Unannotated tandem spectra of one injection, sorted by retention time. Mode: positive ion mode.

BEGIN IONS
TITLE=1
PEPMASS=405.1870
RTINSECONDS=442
60.0588 6
70.0667 100
88.0410 15
97.0769 6
98.0361 6
113.0747 6
115.0952 12
116.0727 73
130.0484 9
133.1015 15
158.0981 9
159.0804 19
175.1226 9
176.0705 34
228.1037 9
246.1205 15
273.1240 15
291.1520 12
END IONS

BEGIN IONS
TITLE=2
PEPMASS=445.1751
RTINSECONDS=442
61.0452 12
63.0109 12
70.0667 12
73.0433 12
94.0395 12
112.0548 100
117.1304 12
144.0885 12
147.0780 24
153.0673 12
155.0996 12
161.0344 12
184.8754 12
188.9487 12
202.1554 12
204.1324 12
223.0947 91
341.0329 24
END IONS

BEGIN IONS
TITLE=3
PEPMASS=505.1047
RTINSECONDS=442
72.0832 6
112.0519 9
135.0347 3
136.0639 3
137.0558 3
138.1240 3
150.0775 3
152.0605 100
156.0532 3
170.0529 3
185.0666 6
199.1117 3
213.8719 3
214.0610 3
223.0988 3
312.0607 6
326.7378 6
364.0797 16
END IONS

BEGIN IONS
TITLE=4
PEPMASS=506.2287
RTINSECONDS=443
44.9166 25
58.9163 50
91.0451 25
92.9944 25
118.1105 25
130.1638 25
136.0671 50
139.9934 25
152.0605 100
153.0673 50
167.0533 25
183.0208 25
256.9930 75
258.1274 50
323.1455 50
364.0824 50
386.0526 50
408.0446 100
END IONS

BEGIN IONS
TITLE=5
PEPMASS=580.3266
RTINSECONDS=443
76.9350 50
126.0599 50
129.1045 100
155.0856 50
160.8650 50
188.8579 50
189.0917 50
232.0387 50
248.1265 50
270.0345 50
274.9969 50
275.1857 50
322.0702 100
330.9223 50
338.1013 50
345.2085 50
351.1454 50
370.9336 100
END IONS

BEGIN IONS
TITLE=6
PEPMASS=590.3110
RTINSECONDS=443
67.9281 20
77.0028 20
130.1269 20
135.0543 20
144.0565 20
145.0669 20
152.0640 20
171.1083 20
183.1425 20
204.8941 20
229.1151 20
261.7641 20
293.7596 20
296.2193 20
461.1001 40
572.1226 40
580.2288 40
590.3027 100
END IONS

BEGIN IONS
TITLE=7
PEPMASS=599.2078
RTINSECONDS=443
114.0572 25
206.9896 25
237.0319 25
259.1015 75
275.0272 25
295.0980 75
297.1755 25
323.0950 100
327.0656 25
336.0577 25
340.1225 50
341.1107 25
342.0276 25
369.0251 25
379.9414 25
387.1939 25
403.0296 25
599.2104 100
END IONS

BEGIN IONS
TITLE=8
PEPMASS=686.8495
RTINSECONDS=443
114.9309 12
136.0819 12
152.0657 25
183.1559 12
188.9835 12
204.0802 12
211.1594 25
223.0212 25
231.1020 25
324.0607 25
364.0717 100
386.0554 25
450.0406 50
451.0489 25
546.0619 37
565.0751 37
571.3396 25
571.8268 25
END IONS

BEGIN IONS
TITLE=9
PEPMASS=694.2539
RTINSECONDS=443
63.0187 24
69.0330 24
97.0299 24
167.0370 12
180.0895 100
182.1644 12
187.1064 12
235.1187 12
242.2685 12
259.1264 12
275.3372 12
283.0535 12
364.0797 24
436.1137 24
528.0713 24
670.2111 24
686.8602 35
687.3907 24
END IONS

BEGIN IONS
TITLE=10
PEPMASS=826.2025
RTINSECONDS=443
180.0971 50
184.0566 25
191.0214 25
205.2000 25
206.9027 25
224.0403 25
228.1397 25
230.7411 25
233.1318 25
238.1649 25
243.9119 25
249.1526 25
266.8270 25
270.2816 25
296.7783 25
318.1878 25
686.1422 100
704.1461 75
END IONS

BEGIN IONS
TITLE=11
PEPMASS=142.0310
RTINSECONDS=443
44.0504 100
END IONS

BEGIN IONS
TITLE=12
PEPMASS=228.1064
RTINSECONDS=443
43.0166 100
44.0523 50
52.9014 50
57.0298 50
67.0552 100
68.9138 50
69.0340 100
70.0678 50
72.0724 50
81.0362 100
83.0680 50
84.0791 50
87.0520 50
95.0493 50
96.9730 50
105.8531 50
112.0606 100
113.0447 100
END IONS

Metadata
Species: Homo sapiens
Acquired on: ABI Sciex 6600 TripleTOF
Genotype: wild type
Strain: MCF-7
Material: breast cancer cells
Sample: chromatography: Reversed phase; ACQUITY UPLC BEH Amide (100 x 2.1mm,1.7um)
Project: Untargeted metabolomic profile in control and YEATS4 knockdown MCF-7 cells
